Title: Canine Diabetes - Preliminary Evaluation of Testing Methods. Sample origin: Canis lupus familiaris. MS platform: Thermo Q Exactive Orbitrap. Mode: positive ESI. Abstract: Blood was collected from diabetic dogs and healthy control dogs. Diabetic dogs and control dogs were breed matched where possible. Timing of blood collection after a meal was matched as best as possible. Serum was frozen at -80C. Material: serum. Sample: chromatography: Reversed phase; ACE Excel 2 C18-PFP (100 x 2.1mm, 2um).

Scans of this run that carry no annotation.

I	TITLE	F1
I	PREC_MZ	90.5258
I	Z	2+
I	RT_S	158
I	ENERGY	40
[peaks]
56.9651 ... 100 | 58.5049 ... 6 | 67.5100 ... 42 | 74.9756 ... 1 | 76.5151 ... 53 | 77.0171 ... 1 | 79.0179 ... 7 | 85.5206 ... 10 | 88.0232 ... 11

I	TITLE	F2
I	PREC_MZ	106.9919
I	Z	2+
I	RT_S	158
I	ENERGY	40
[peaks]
56.9650 ... 23 | 57.6840 ... 4 | 60.9580 ... 12 | 68.9522 ... 4 | 78.9970 ... 14 | 79.0544 ... 25 | 88.9526 ... 31 | 88.9902 ... 4 | 92.0829 ... 4 | 97.0077 ... 100
103.4604 ... 4 | 110.4209 ... 4 | 125.0115 ... 4 | 125.9610 ... 5

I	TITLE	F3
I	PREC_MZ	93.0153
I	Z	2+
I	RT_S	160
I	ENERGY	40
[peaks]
51.0109 ... 4 | 56.9651 ... 94 | 57.0339 ... 16 | 60.9580 ... 100 | 69.5068 ... 46 | 75.0262 ... 9 | 76.5150 ... 8 | 78.5117 ... 68 | 81.0148 ... 5 | 84.9597 ... 39
90.0195 ... 5 | 102.9700 ... 7 | 108.3312 ... 5 | 120.9806 ... 4

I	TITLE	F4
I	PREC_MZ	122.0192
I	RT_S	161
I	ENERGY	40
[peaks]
56.9651 ... 29 | 61.0398 ... 13 | 78.9970 ... 4 | 79.0180 ... 2 | 84.9597 ... 100 | 85.9631 ... 3 | 86.9925 ... 2 | 88.0232 ... 4 | 95.0491 ... 2 | 97.0076 ... 18
99.0037 ... 2 | 102.9703 ... 27 | 105.0030 ... 7 | 122.0191 ... 37

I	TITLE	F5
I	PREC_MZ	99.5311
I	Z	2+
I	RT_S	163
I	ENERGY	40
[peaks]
56.9651 ... 100 | 58.5049 ... 5 | 67.5100 ... 42 | 71.0494 ... 4 | 72.0445 ... 8 | 76.5151 ... 65 | 77.0129 ... 3 | 78.9970 ... 3 | 79.0179 ... 21 | 85.5205 ... 17
88.0231 ... 30 | 88.5247 ... 4 | 97.0078 ... 18 | 97.0286 ... 5

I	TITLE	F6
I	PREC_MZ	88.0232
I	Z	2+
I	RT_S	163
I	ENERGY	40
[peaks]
56.9651 ... 100 | 58.5049 ... 6 | 60.0448 ... 2 | 67.5100 ... 39 | 70.0652 ... 2 | 74.9756 ... 2 | 76.5152 ... 48 | 77.0131 ... 3 | 79.0179 ... 8 | 85.5206 ... 9
86.0183 ... 2 | 88.0233 ... 9

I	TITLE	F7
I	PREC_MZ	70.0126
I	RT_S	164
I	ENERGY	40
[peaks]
56.9651 ... 100 | 58.5049 ... 5 | 67.5100 ... 43

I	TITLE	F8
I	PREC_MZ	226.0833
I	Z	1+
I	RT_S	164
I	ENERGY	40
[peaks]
72.9372 ... 100 | 90.9768 ... 55 | 113.9639 ... 87 | 131.9745 ... 53

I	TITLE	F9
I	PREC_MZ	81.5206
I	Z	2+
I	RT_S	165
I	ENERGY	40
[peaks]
53.0390 ... 2 | 56.9651 ... 100 | 58.5049 ... 4 | 60.9580 ... 14 | 67.5100 ... 36 | 69.5067 ... 5 | 74.9754 ... 2 | 76.5152 ... 52 | 77.0171 ... 1 | 78.5117 ... 9
79.0543 ... 2 | 85.5204 ... 9 | 88.0232 ... 2 | 97.0077 ... 2

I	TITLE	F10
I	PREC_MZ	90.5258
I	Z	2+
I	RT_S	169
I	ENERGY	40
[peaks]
56.9651 ... 100 | 58.5048 ... 6 | 60.9580 ... 1 | 67.5100 ... 41 | 72.9370 ... 1 | 74.9754 ... 1 | 76.5151 ... 54 | 79.0179 ... 9 | 85.5206 ... 10 | 88.0232 ... 11

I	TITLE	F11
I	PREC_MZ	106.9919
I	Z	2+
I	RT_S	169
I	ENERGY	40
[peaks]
56.9651 ... 17 | 60.9579 ... 13 | 71.9295 ... 4 | 79.0544 ... 25 | 84.2232 ... 3 | 88.9526 ... 29 | 88.9898 ... 4 | 92.0758 ... 4 | 97.0078 ... 100 | 103.4743 ... 3
117.1170 ... 3 | 125.0110 ... 5 | 125.9610 ... 4 | 156.0157 ... 3

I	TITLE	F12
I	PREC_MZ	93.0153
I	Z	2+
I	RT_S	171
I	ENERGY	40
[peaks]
56.9651 ... 100 | 57.0338 ... 23 | 60.5024 ... 7 | 60.9581 ... 100 | 67.5102 ... 7 | 69.5066 ... 37 | 75.0260 ... 9 | 76.5154 ... 6 | 78.5117 ... 65 | 81.0142 ... 9
84.9595 ... 52 | 87.5169 ... 9 | 91.0099 ... 7 | 102.9700 ... 5

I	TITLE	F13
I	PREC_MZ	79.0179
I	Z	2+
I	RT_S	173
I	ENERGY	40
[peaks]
56.9651 ... 100 | 58.5049 ... 5 | 67.5100 ... 34 | 68.0116 ... 1 | 74.9754 ... 2 | 76.5151 ... 44 | 77.0168 ... 1 | 79.0179 ... 2 | 85.5206 ... 8 | 88.0231 ... 2
97.0076 ... 2

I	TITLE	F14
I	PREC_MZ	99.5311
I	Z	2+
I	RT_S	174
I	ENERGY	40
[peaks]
55.0182 ... 2 | 56.9651 ... 100 | 58.5048 ... 5 | 67.5100 ... 42 | 71.0492 ... 5 | 72.0446 ... 9 | 76.5151 ... 60 | 77.0126 ... 2 | 78.9970 ... 5 | 79.0179 ... 17
85.5204 ... 15 | 88.0231 ... 35 | 97.0077 ... 17 | 97.0286 ... 6

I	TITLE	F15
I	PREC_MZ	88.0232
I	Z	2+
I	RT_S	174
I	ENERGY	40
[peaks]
56.9651 ... 100 | 58.5048 ... 5 | 60.0447 ... 3 | 67.5100 ... 40 | 69.0337 ... 2 | 70.0652 ... 3 | 74.9754 ... 2 | 76.5152 ... 44 | 77.0130 ... 3 | 79.0178 ... 8
85.5205 ... 11 | 86.0179 ... 1 | 88.0233 ... 8

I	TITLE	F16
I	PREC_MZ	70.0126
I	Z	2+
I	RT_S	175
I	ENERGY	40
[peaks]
51.2632 ... 2 | 56.9651 ... 100 | 58.5048 ... 4 | 67.5100 ... 41 | 76.5151 ... 40 | 85.5203 ... 5 | 89.6198 ... 2

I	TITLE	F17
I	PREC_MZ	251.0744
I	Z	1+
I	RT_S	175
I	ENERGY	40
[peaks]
84.9597 ... 26 | 106.8657 ... 11 | 176.9379 ... 14 | 194.9480 ... 21 | 251.0735 ... 100

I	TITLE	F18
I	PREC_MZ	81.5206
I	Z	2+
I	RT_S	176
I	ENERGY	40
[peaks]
53.0388 ... 5 | 56.9651 ... 100 | 58.5048 ... 5 | 60.9581 ... 15 | 67.5101 ... 34 | 69.5065 ... 7 | 74.9754 ... 2 | 76.5151 ... 55 | 78.5116 ... 8 | 79.0543 ... 2
85.5205 ... 11 | 87.5173 ... 1 | 88.0231 ... 2 | 97.0077 ... 2

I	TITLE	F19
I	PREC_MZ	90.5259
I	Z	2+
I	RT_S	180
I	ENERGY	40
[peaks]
56.9651 ... 100 | 58.5048 ... 6 | 67.5100 ... 40 | 74.9754 ... 2 | 76.5151 ... 52 | 77.0170 ... 1 | 79.0179 ... 8 | 85.5206 ... 9 | 88.0231 ... 13 | 97.0285 ... 2

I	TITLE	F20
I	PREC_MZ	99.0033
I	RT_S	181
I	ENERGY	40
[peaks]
56.9651 ... 100 | 60.0447 ... 1 | 60.9868 ... 3 | 69.0335 ... 2 | 70.0124 ... 3 | 71.0494 ... 5 | 71.0603 ... 1 | 72.0445 ... 4 | 74.9754 ... 1 | 78.9971 ... 5
79.0179 ... 19 | 88.0232 ... 24 | 97.0077 ... 26 | 99.0031 ... 19

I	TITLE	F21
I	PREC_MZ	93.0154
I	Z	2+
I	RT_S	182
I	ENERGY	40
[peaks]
56.9650 ... 100 | 57.0338 ... 18 | 58.6364 ... 4 | 60.9580 ... 95 | 69.5068 ... 53 | 75.0262 ... 17 | 75.4810 ... 4 | 76.5151 ... 8 | 78.5117 ... 60 | 81.0141 ... 6
84.9600 ... 41 | 87.5171 ... 9 | 125.6951 ... 4

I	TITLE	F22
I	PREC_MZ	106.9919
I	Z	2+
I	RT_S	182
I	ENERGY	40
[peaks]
56.9651 ... 12 | 60.9580 ... 12 | 71.9294 ... 3 | 78.9970 ... 10 | 79.0543 ... 15 | 88.9527 ... 21 | 90.5199 ... 3 | 92.0815 ... 3 | 97.0077 ... 100 | 111.6812 ... 3
124.0141 ... 4 | 125.0115 ... 10 | 125.9610 ... 4 | 161.7613 ... 3

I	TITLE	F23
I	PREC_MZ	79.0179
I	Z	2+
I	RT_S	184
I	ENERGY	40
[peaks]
56.9651 ... 100 | 58.5048 ... 4 | 67.5100 ... 35 | 74.9753 ... 2 | 76.5152 ... 48 | 79.0182 ... 1 | 85.5206 ... 8 | 88.0230 ... 3 | 97.0078 ... 1

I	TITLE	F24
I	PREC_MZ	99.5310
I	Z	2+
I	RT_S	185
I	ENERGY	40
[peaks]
56.9651 ... 100 | 58.5048 ... 6 | 67.5101 ... 40 | 70.0126 ... 2 | 71.0490 ... 5 | 72.0444 ... 9 | 76.5151 ... 59 | 77.0129 ... 3 | 78.9970 ... 4 | 79.0177 ... 23
85.5204 ... 18 | 88.0231 ... 34 | 97.0077 ... 20 | 97.0285 ... 4

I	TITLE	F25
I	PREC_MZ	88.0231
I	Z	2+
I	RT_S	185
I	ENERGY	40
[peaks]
56.9651 ... 100 | 58.5049 ... 6 | 60.0447 ... 2 | 67.5100 ... 37 | 70.0652 ... 2 | 74.9756 ... 2 | 76.5152 ... 46 | 77.0127 ... 2 | 77.0170 ... 1 | 79.0179 ... 7
85.5205 ... 9 | 86.0183 ... 2 | 88.0231 ... 10

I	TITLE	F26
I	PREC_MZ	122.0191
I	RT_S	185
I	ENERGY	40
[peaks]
56.9651 ... 34 | 60.9867 ... 2 | 61.0399 ... 12 | 78.9973 ... 4 | 79.0178 ... 10 | 84.9597 ... 100 | 85.9628 ... 2 | 86.9928 ... 1 | 88.0232 ... 12 | 97.0077 ... 19
99.0029 ... 4 | 102.9704 ... 27 | 105.0030 ... 8 | 122.0191 ... 34

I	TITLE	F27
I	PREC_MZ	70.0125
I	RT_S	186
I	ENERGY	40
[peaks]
51.0405 ... 2 | 56.9651 ... 100 | 58.5049 ... 11 | 67.5100 ... 38

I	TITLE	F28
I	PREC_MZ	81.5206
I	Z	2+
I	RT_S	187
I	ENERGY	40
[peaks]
53.0390 ... 4 | 56.9651 ... 100 | 58.5047 ... 2 | 60.9580 ... 15 | 67.5100 ... 36 | 69.5067 ... 4 | 74.9754 ... 1 | 76.5151 ... 55 | 78.5118 ... 9 | 79.0130 ... 1
79.0542 ... 1 | 85.5205 ... 8 | 88.0235 ... 1 | 97.0074 ... 2

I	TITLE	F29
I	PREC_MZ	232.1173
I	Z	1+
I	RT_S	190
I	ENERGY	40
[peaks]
56.9128 ... 20 | 84.9600 ... 100 | 126.0915 ... 25 | 130.9321 ... 22 | 157.0803 ... 22 | 158.9281 ... 26 | 176.9377 ... 37

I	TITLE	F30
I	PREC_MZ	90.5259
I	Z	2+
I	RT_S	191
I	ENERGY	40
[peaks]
56.9651 ... 100 | 58.5049 ... 7 | 67.5100 ... 47 | 68.0116 ... 1 | 74.9755 ... 2 | 76.5151 ... 53 | 79.0180 ... 10 | 85.5203 ... 7 | 88.0232 ... 10 | 97.0285 ... 1

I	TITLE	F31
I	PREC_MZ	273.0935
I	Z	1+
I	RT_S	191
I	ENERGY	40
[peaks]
94.0347 ... 54 | 109.9385 ... 57 | 116.0271 ... 56 | 123.0551 ... 100 | 141.0651 ... 66 | 152.0571 ... 62 | 169.0383 ... 54 | 178.8811 ... 51 | 267.8391 ... 62

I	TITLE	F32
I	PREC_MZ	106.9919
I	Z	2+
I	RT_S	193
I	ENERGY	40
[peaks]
56.9652 ... 7 | 60.9580 ... 5 | 78.9970 ... 3 | 79.0543 ... 18 | 88.9528 ... 24 | 88.9898 ... 3 | 93.0115 ... 3 | 97.0078 ... 100 | 124.0146 ... 3 | 125.0115 ... 4
125.9609 ... 4

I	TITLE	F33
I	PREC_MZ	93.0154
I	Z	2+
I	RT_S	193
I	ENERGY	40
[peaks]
56.9651 ... 100 | 57.0338 ... 10 | 60.9580 ... 97 | 65.4101 ... 6 | 69.5066 ... 61 | 75.0262 ... 9 | 76.5153 ... 8 | 78.5117 ... 65 | 84.9596 ... 43 | 90.0198 ... 7
91.0103 ... 7 | 91.0547 ... 5 | 102.9705 ... 6 | 111.0474 ... 6

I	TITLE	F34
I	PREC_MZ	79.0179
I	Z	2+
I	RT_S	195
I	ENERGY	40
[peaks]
56.9651 ... 100 | 58.5048 ... 4 | 67.5100 ... 32 | 74.9756 ... 2 | 76.5151 ... 46 | 85.5204 ... 8 | 88.0232 ... 2 | 97.0079 ... 2

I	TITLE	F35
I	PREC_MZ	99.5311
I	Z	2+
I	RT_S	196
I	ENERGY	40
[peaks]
56.9651 ... 100 | 58.0290 ... 1 | 58.5049 ... 9 | 67.5100 ... 45 | 71.0492 ... 4 | 72.0444 ... 8 | 76.5151 ... 59 | 78.9970 ... 4 | 79.0179 ... 28 | 85.5206 ... 16
88.0231 ... 32 | 88.5247 ... 2 | 97.0077 ... 19 | 97.0286 ... 4

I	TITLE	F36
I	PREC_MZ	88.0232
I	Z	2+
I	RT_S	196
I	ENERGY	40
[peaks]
56.9651 ... 100 | 58.5048 ... 7 | 60.0447 ... 2 | 67.5100 ... 38 | 68.0118 ... 1 | 70.0653 ... 2 | 74.9754 ... 2 | 76.5152 ... 45 | 77.0131 ... 2 | 79.0180 ... 5
85.5205 ... 9 | 86.0180 ... 2 | 88.0233 ... 10

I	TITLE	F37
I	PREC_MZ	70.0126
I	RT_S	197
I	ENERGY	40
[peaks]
56.9651 ... 100 | 63.8541 ... 3 | 64.9899 ... 3 | 67.5100 ... 35

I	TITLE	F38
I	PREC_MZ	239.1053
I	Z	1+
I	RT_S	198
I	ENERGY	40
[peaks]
57.8130 ... 19 | 61.1957 ... 18 | 85.3315 ... 19 | 86.0963 ... 100 | 119.2372 ... 16 | 188.9237 ... 38 | 211.9392 ... 24 | 212.4621 ... 18

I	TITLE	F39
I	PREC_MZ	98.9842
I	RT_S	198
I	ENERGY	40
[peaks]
56.9651 ... 100 | 60.9866 ... 2 | 69.0337 ... 1 | 70.0124 ... 1 | 71.0493 ... 5 | 71.0600 ... 1 | 72.0446 ... 3 | 74.9753 ... 3 | 78.9970 ... 3 | 79.0178 ... 24
88.0231 ... 32 | 97.0077 ... 21 | 97.0282 ... 1 | 98.9841 ... 64

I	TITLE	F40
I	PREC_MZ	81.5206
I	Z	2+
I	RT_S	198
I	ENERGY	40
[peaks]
53.0388 ... 2 | 56.0022 ... 1 | 56.9651 ... 100 | 58.5048 ... 6 | 60.9580 ... 17 | 67.5100 ... 39 | 69.5067 ... 5 | 74.9754 ... 2 | 76.5151 ... 43 | 78.5117 ... 8
79.0543 ... 2 | 85.5204 ... 11 | 87.5170 ... 2 | 97.0077 ... 2

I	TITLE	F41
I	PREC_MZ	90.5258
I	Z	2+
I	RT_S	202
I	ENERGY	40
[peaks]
56.9651 ... 100 | 58.5048 ... 6 | 67.5100 ... 38 | 74.9755 ... 2 | 76.5151 ... 53 | 77.0170 ... 1 | 79.0179 ... 6 | 85.5204 ... 9 | 88.0231 ... 11 | 97.0285 ... 1

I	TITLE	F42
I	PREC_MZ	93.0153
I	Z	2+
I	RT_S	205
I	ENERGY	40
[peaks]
56.9651 ... 99 | 57.0338 ... 10 | 60.5015 ... 6 | 60.9579 ... 100 | 69.5066 ... 63 | 75.0260 ... 12 | 76.5147 ... 8 | 78.5117 ... 68 | 81.0144 ... 8 | 84.9596 ... 50
87.5166 ... 6 | 91.0103 ... 9 | 102.9700 ... 8 | 115.5945 ... 5

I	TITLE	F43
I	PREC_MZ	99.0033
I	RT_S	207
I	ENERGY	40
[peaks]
56.9651 ... 100 | 60.0448 ... 1 | 60.9869 ... 1 | 70.0126 ... 1 | 71.0490 ... 5 | 72.0444 ... 5 | 74.9755 ... 1 | 78.9970 ... 6 | 79.0180 ... 23 | 88.0232 ... 25
97.0077 ... 24 | 97.0285 ... 2 | 99.0031 ... 13

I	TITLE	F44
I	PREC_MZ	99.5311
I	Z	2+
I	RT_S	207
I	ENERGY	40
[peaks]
55.0181 ... 2 | 56.9651 ... 100 | 58.5049 ... 8 | 67.5100 ... 42 | 71.0492 ... 5 | 72.0445 ... 11 | 76.5151 ... 62 | 77.0127 ... 5 | 78.9970 ... 4 | 79.0178 ... 21
85.5204 ... 13 | 88.0231 ... 33 | 97.0077 ... 20 | 97.0286 ... 4

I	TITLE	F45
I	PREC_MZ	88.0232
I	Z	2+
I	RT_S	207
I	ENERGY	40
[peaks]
56.9651 ... 100 | 58.5048 ... 6 | 60.0447 ... 3 | 67.5100 ... 40 | 70.0651 ... 3 | 74.9756 ... 2 | 76.5152 ... 44 | 77.0129 ... 3 | 79.0179 ... 8 | 85.5206 ... 8
86.0183 ... 2 | 88.0232 ... 9

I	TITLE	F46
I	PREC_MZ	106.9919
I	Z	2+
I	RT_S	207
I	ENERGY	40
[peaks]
56.9651 ... 11 | 60.9580 ... 12 | 60.9871 ... 4 | 68.9522 ... 4 | 78.9973 ... 12 | 79.0543 ... 14 | 84.5125 ... 3 | 85.6634 ... 3 | 86.5921 ... 3 | 88.9527 ... 21
88.9902 ... 3 | 97.0077 ... 100 | 125.0116 ... 11 | 125.9609 ... 4

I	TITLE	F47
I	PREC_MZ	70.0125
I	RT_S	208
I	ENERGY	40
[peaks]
56.9651 ... 100 | 57.9760 ... 2 | 58.5048 ... 3 | 67.5100 ... 35

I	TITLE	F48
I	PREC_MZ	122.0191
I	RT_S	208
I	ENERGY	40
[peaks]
56.9651 ... 24 | 60.9865 ... 1 | 61.0399 ... 14 | 67.0543 ... 1 | 78.9970 ... 2 | 79.0543 ... 1 | 84.9597 ... 100 | 85.9634 ... 2 | 95.0491 ... 2 | 97.0078 ... 16
99.0029 ... 5 | 102.9704 ... 26 | 105.0029 ... 8 | 122.0192 ... 36

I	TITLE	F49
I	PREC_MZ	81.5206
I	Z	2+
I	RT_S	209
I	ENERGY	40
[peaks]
51.0225 ... 1 | 53.0390 ... 4 | 56.9651 ... 100 | 58.5049 ... 6 | 60.9580 ... 14 | 67.5100 ... 37 | 69.5067 ... 9 | 71.0291 ... 2 | 74.9754 ... 1 | 76.5151 ... 52
77.0171 ... 2 | 78.5117 ... 8 | 85.5206 ... 5 | 97.0077 ... 2

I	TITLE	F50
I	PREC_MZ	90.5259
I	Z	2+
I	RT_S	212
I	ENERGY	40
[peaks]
56.9651 ... 100 | 58.5049 ... 6 | 67.5100 ... 42 | 68.0117 ... 1 | 74.9754 ... 2 | 76.5151 ... 52 | 77.0171 ... 1 | 79.0178 ... 8 | 85.5204 ... 9 | 88.0232 ... 10

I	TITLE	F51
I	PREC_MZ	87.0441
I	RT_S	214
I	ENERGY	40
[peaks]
56.9651 ... 100 | 60.0447 ... 3 | 69.0337 ... 4 | 74.9754 ... 3 | 79.0179 ... 8 | 87.0440 ... 8

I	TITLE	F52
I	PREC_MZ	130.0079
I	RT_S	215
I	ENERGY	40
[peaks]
55.0546 ... 4 | 56.9651 ... 26 | 71.9292 ... 3 | 83.0493 ... 3 | 84.0444 ... 3 | 84.9597 ... 100 | 85.0287 ... 4 | 88.9528 ... 9 | 97.0076 ... 37 | 102.9704 ... 23
107.0005 ... 3 | 120.0235 ... 4 | 120.9805 ... 17 | 125.0110 ... 3

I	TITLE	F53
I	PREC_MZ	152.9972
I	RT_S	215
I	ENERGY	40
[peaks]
55.9347 ... 5 | 56.9650 ... 2 | 72.9373 ... 5 | 78.9969 ... 10 | 79.0543 ... 2 | 88.9524 ... 12 | 92.9000 ... 2 | 97.0077 ... 100 | 107.0009 ... 2 | 107.0481 ... 3
109.9075 ... 2 | 125.0024 ... 34 | 125.9608 ... 5 | 136.0096 ... 2

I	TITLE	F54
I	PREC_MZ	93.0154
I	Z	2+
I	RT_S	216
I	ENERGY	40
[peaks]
56.9651 ... 89 | 57.0338 ... 16 | 59.9612 ... 5 | 60.9580 ... 100 | 64.1832 ... 4 | 69.5065 ... 43 | 75.0262 ... 7 | 78.5118 ... 47 | 81.0140 ... 8 | 84.9597 ... 47
87.5170 ... 6 | 90.0191 ... 5 | 91.0099 ... 8 | 102.9700 ... 8

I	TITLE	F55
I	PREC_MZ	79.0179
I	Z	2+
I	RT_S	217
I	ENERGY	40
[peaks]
56.0022 ... 1 | 56.9651 ... 100 | 58.5048 ... 5 | 67.5099 ... 40 | 74.9753 ... 2 | 76.5152 ... 45 | 79.0178 ... 1 | 85.5205 ... 6 | 88.0233 ... 3 | 97.0077 ... 2

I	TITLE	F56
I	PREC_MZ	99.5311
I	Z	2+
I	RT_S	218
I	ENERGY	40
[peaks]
56.9651 ... 100 | 58.5049 ... 10 | 67.5100 ... 49 | 71.0490 ... 5 | 72.0444 ... 8 | 76.5151 ... 67 | 77.0126 ... 2 | 78.9970 ... 5 | 79.0177 ... 23 | 85.5203 ... 17
86.0180 ... 4 | 88.0231 ... 36 | 97.0077 ... 21 | 97.0286 ... 4

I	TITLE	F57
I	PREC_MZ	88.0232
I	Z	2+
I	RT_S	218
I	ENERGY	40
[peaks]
56.9651 ... 100 | 58.5048 ... 6 | 60.0447 ... 2 | 67.5100 ... 37 | 70.0652 ... 3 | 74.9754 ... 2 | 76.5152 ... 47 | 77.0131 ... 2 | 79.0178 ... 9 | 85.5205 ... 10
88.0231 ... 9

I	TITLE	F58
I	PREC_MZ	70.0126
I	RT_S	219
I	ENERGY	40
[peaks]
56.9651 ... 100 | 67.5101 ... 33

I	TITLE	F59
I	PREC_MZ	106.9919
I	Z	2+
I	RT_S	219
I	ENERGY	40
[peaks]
56.9651 ... 17 | 60.9580 ... 14 | 78.9970 ... 6 | 79.0542 ... 18 | 81.8004 ... 3 | 83.9969 ... 3 | 84.0150 ... 3 | 87.9937 ... 3 | 88.9527 ... 27 | 97.0078 ... 100
103.3985 ... 3 | 125.0116 ... 4 | 125.9609 ... 4 | 141.7471 ... 4

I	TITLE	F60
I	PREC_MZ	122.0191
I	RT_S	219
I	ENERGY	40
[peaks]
56.9651 ... 35 | 61.0400 ... 16 | 78.9973 ... 2 | 79.0179 ... 10 | 79.0543 ... 3 | 84.9597 ... 100 | 85.9634 ... 2 | 88.0232 ... 14 | 95.0492 ... 2 | 97.0077 ... 20
99.0033 ... 3 | 102.9703 ... 25 | 105.0030 ... 8 | 122.0191 ... 37

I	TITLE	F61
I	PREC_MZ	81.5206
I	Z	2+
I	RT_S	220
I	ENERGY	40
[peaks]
53.0389 ... 2 | 56.9651 ... 100 | 58.5049 ... 5 | 60.9580 ... 15 | 67.5100 ... 42 | 69.5067 ... 8 | 74.9754 ... 4 | 76.5152 ... 47 | 78.5118 ... 7 | 79.0180 ... 1
79.0546 ... 1 | 85.5207 ... 6 | 88.0232 ... 2 | 97.0077 ... 2

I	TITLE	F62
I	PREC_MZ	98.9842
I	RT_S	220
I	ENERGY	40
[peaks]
56.9651 ... 100 | 57.0338 ... 1 | 60.9866 ... 2 | 69.0337 ... 2 | 70.0126 ... 2 | 71.0492 ... 4 | 72.0445 ... 4 | 77.0128 ... 1 | 78.9972 ... 6 | 79.0177 ... 27
88.0232 ... 31 | 97.0077 ... 28 | 97.0285 ... 3 | 98.9841 ... 72

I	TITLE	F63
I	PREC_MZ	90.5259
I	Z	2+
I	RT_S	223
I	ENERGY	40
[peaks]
56.0022 ... 1 | 56.9651 ... 100 | 58.5048 ... 7 | 67.5100 ... 47 | 68.0118 ... 1 | 74.9752 ... 1 | 76.5151 ... 55 | 77.0171 ... 1 | 79.0179 ... 8 | 85.5204 ... 9
88.0232 ... 11 | 97.0287 ... 1

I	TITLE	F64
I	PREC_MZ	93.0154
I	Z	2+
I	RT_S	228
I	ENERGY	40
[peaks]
50.1331 ... 4 | 56.9651 ... 100 | 57.0337 ... 19 | 58.8950 ... 4 | 60.9580 ... 97 | 67.5100 ... 5 | 69.5065 ... 33 | 75.0260 ... 7 | 76.5151 ... 9 | 78.5118 ... 53
81.0144 ... 6 | 84.9594 ... 41 | 91.0109 ... 4 | 95.0491 ... 4

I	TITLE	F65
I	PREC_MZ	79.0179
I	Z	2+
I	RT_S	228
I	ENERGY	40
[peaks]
56.9651 ... 100 | 58.5048 ... 6 | 67.5100 ... 33 | 74.9754 ... 2 | 76.5151 ... 49 | 85.5204 ... 8 | 88.0232 ... 2 | 97.0076 ... 2

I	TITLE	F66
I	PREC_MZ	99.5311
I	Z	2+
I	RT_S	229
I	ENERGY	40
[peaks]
55.0182 ... 4 | 56.9651 ... 100 | 58.5048 ... 10 | 67.5100 ... 42 | 71.0492 ... 6 | 72.0442 ... 7 | 76.5151 ... 56 | 77.0129 ... 2 | 78.9970 ... 3 | 79.0179 ... 23
85.5206 ... 14 | 88.0232 ... 36 | 97.0076 ... 16 | 116.9946 ... 2

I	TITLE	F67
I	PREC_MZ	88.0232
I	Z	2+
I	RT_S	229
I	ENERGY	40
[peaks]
56.9651 ... 100 | 58.5048 ... 6 | 60.0446 ... 2 | 67.5100 ... 38 | 70.0652 ... 3 | 74.9754 ... 3 | 76.5152 ... 50 | 77.0127 ... 2 | 77.0170 ... 1 | 79.0178 ... 7
85.5205 ... 10 | 86.0180 ... 2 | 88.0231 ... 11

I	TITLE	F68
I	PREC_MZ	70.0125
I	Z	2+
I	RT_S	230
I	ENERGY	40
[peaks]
50.3205 ... 2 | 55.9867 ... 2 | 56.9651 ... 100 | 58.5048 ... 4 | 67.5100 ... 42 | 76.5153 ... 44 | 80.0676 ... 2 | 85.5203 ... 4 | 100.2253 ... 3 | 110.1317 ... 2
111.2729 ... 2 | 111.3270 ... 3

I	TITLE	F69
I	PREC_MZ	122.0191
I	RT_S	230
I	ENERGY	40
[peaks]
56.9651 ... 33 | 61.0398 ... 12 | 78.9970 ... 4 | 79.0177 ... 11 | 84.9598 ... 100 | 85.9630 ... 2 | 88.0231 ... 19 | 95.0491 ... 4 | 97.0078 ... 15 | 97.0286 ... 1
99.0029 ... 4 | 102.9704 ... 27 | 105.0031 ... 6 | 122.0192 ... 36

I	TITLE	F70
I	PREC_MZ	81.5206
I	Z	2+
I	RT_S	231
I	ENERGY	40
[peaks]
53.0389 ... 4 | 56.9651 ... 100 | 58.5048 ... 6 | 59.5213 ... 1 | 60.9581 ... 21 | 67.5100 ... 46 | 69.5067 ... 8 | 74.9751 ... 1 | 76.5151 ... 50 | 78.5118 ... 9
79.0540 ... 2 | 85.5206 ... 8 | 97.0078 ... 2 | 122.2842 ... 1

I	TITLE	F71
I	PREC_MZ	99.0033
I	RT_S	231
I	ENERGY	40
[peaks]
56.9651 ... 100 | 60.0447 ... 1 | 60.9867 ... 1 | 69.0336 ... 3 | 70.0126 ... 3 | 71.0490 ... 4 | 72.0443 ... 4 | 74.9753 ... 3 | 78.9969 ... 5 | 79.0179 ... 27
88.0232 ... 32 | 97.0077 ... 25 | 97.0286 ... 4 | 99.0030 ... 17

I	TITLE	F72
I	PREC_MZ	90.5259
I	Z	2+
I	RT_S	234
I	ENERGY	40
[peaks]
56.9651 ... 100 | 58.5048 ... 6 | 67.5100 ... 42 | 68.0118 ... 1 | 74.9753 ... 2 | 76.5153 ... 52 | 77.0171 ... 1 | 79.0180 ... 9 | 85.5206 ... 9 | 88.0232 ... 12
97.0285 ... 1

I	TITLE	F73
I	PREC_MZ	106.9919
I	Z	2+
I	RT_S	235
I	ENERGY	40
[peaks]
56.9651 ... 13 | 60.9580 ... 11 | 69.8656 ... 3 | 78.9972 ... 7 | 79.0543 ... 17 | 86.4582 ... 3 | 88.9529 ... 23 | 91.8800 ... 3 | 97.0077 ... 100 | 112.3949 ... 3
124.9734 ... 3 | 125.0116 ... 6 | 125.9597 ... 3 | 172.9534 ... 3

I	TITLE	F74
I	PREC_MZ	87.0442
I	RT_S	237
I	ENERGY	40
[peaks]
56.9651 ... 100 | 60.0447 ... 3 | 69.0336 ... 4 | 74.9754 ... 3 | 79.0179 ... 7 | 87.0441 ... 6

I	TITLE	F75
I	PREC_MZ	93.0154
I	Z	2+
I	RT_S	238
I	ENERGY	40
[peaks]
56.9651 ... 100 | 57.0340 ... 10 | 60.9579 ... 91 | 67.5100 ... 6 | 69.5067 ... 39 | 75.0262 ... 11 | 76.5153 ... 8 | 78.5116 ... 58 | 84.9599 ... 44 | 87.5173 ... 9
90.0198 ... 6 | 91.0104 ... 5 | 102.9704 ... 9 | 124.6761 ... 5

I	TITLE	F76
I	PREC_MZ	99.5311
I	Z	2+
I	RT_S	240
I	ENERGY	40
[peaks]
56.9651 ... 100 | 58.5049 ... 7 | 67.5100 ... 41 | 71.0492 ... 5 | 72.0445 ... 8 | 76.5151 ... 67 | 77.0127 ... 4 | 78.9970 ... 5 | 79.0180 ... 27 | 85.5206 ... 19
86.0178 ... 7 | 88.0231 ... 42 | 97.0078 ... 19 | 97.0286 ... 4

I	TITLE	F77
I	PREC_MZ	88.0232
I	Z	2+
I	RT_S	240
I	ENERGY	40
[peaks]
56.9651 ... 100 | 58.5049 ... 7 | 60.0448 ... 2 | 67.5100 ... 37 | 70.0651 ... 3 | 74.9754 ... 2 | 76.5152 ... 44 | 77.0129 ... 2 | 77.0171 ... 1 | 79.0180 ... 6
85.5205 ... 7 | 86.0183 ... 1 | 88.0233 ... 8

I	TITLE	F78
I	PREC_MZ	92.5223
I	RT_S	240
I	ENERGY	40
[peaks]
56.9651 ... 86 | 57.0337 ... 18 | 58.9610 ... 15 | 59.9613 ... 5 | 60.9580 ... 100 | 64.0412 ... 3 | 75.0262 ... 7 | 76.8762 ... 4 | 84.9597 ... 35 | 90.0196 ... 7
91.0106 ... 4

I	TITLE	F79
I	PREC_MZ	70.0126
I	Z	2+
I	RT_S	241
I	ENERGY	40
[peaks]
55.4269 ... 2 | 56.9651 ... 100 | 58.5048 ... 4 | 64.7781 ... 2 | 67.0077 ... 2 | 67.5100 ... 35 | 74.9756 ... 2 | 76.5152 ... 45 | 85.5207 ... 3 | 87.5239 ... 2
138.4516 ... 2

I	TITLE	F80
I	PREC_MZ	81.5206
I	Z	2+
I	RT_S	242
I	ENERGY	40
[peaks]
53.0390 ... 4 | 56.9651 ... 100 | 58.5049 ... 6 | 60.9580 ... 19 | 67.5101 ... 49 | 69.5065 ... 7 | 73.5103 ... 1 | 74.9753 ... 2 | 76.5151 ... 47 | 77.0167 ... 1
78.5118 ... 10 | 85.5206 ... 7 | 99.8724 ... 1 | 130.6104 ... 1

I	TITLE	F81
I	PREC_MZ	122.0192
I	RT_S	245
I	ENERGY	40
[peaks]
56.9651 ... 23 | 61.0399 ... 13 | 71.9518 ... 1 | 78.9970 ... 2 | 79.0180 ... 1 | 84.9597 ... 100 | 85.9631 ... 3 | 86.9929 ... 2 | 97.0078 ... 18 | 99.0032 ... 4
102.9704 ... 28 | 105.0031 ... 7 | 122.0191 ... 36

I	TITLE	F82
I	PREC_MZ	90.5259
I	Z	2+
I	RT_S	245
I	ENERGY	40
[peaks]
56.9651 ... 100 | 58.5048 ... 8 | 67.5100 ... 42 | 74.9754 ... 1 | 76.5151 ... 54 | 77.0170 ... 1 | 79.0179 ... 7 | 85.5206 ... 9 | 88.0231 ... 11 | 97.0285 ... 2

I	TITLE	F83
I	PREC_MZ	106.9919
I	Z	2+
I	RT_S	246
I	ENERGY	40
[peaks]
56.9650 ... 16 | 58.2221 ... 3 | 60.9580 ... 21 | 78.9971 ... 11 | 79.0543 ... 20 | 88.9525 ... 36 | 88.9902 ... 4 | 97.0078 ... 100 | 125.0115 ... 4 | 125.9608 ... 6
126.2772 ... 3 | 150.1723 ... 3 | 163.7942 ... 3 | 198.6678 ... 3

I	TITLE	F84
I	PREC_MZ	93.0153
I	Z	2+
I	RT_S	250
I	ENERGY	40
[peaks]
56.9651 ... 98 | 57.0338 ... 21 | 60.9580 ... 100 | 67.5100 ... 5 | 69.5067 ... 40 | 75.0261 ... 18 | 76.5151 ... 7 | 78.5117 ... 45 | 84.9599 ... 32 | 87.5174 ... 6
90.0199 ... 5 | 91.0103 ... 19 | 102.9704 ... 11 | 135.7272 ... 5

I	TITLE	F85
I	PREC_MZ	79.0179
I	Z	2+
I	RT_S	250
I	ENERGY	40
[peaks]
56.9651 ... 100 | 58.5049 ... 5 | 67.5100 ... 37 | 74.9754 ... 2 | 76.5151 ... 50 | 77.0171 ... 1 | 79.0174 ... 2 | 85.5204 ... 8 | 88.0231 ... 2 | 97.0078 ... 2

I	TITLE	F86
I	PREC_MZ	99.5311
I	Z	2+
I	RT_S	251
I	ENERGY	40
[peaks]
56.9651 ... 100 | 58.5049 ... 10 | 67.5101 ... 46 | 71.0493 ... 7 | 72.0444 ... 8 | 76.5151 ... 54 | 77.0168 ... 2 | 78.9970 ... 4 | 79.0179 ... 31 | 85.5207 ... 11
86.0179 ... 2 | 88.0232 ... 29 | 97.0078 ... 20 | 97.0285 ... 2

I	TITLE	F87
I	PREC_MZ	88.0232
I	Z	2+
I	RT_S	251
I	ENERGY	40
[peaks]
56.9651 ... 100 | 58.5047 ... 6 | 60.0447 ... 2 | 67.5100 ... 39 | 70.0652 ... 3 | 74.9754 ... 1 | 76.5152 ... 50 | 77.0129 ... 1 | 79.0179 ... 7 | 85.5205 ... 8
88.0230 ... 9

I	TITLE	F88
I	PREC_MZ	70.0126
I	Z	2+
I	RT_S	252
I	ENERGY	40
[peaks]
56.9651 ... 100 | 58.5049 ... 3 | 58.5388 ... 2 | 67.5100 ... 40 | 75.6511 ... 2 | 76.5152 ... 45 | 78.8032 ... 2 | 83.6653 ... 2 | 85.5206 ... 10 | 92.0828 ... 3
99.2906 ... 2 | 110.1252 ... 2 | 112.0543 ... 2 | 113.6668 ... 2

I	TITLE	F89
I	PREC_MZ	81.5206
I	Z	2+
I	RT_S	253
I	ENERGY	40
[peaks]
53.0390 ... 2 | 56.9651 ... 100 | 58.5049 ... 4 | 60.9580 ... 12 | 67.5100 ... 43 | 69.5067 ... 7 | 74.9754 ... 2 | 76.5153 ... 48 | 78.5118 ... 6 | 79.0182 ... 1
79.0546 ... 1 | 85.5207 ... 6

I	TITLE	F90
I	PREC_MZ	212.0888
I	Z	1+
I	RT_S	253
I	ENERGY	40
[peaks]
70.8089 ... 40 | 84.9595 ... 100 | 188.9248 ... 100

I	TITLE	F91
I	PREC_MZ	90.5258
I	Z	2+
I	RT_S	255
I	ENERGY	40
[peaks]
56.9650 ... 100 | 58.5048 ... 7 | 60.9580 ... 1 | 67.5100 ... 45 | 68.0118 ... 1 | 74.9754 ... 2 | 76.5151 ... 54 | 77.0170 ... 1 | 79.0178 ... 8 | 85.5205 ... 9
88.0231 ... 12 | 97.0285 ... 1
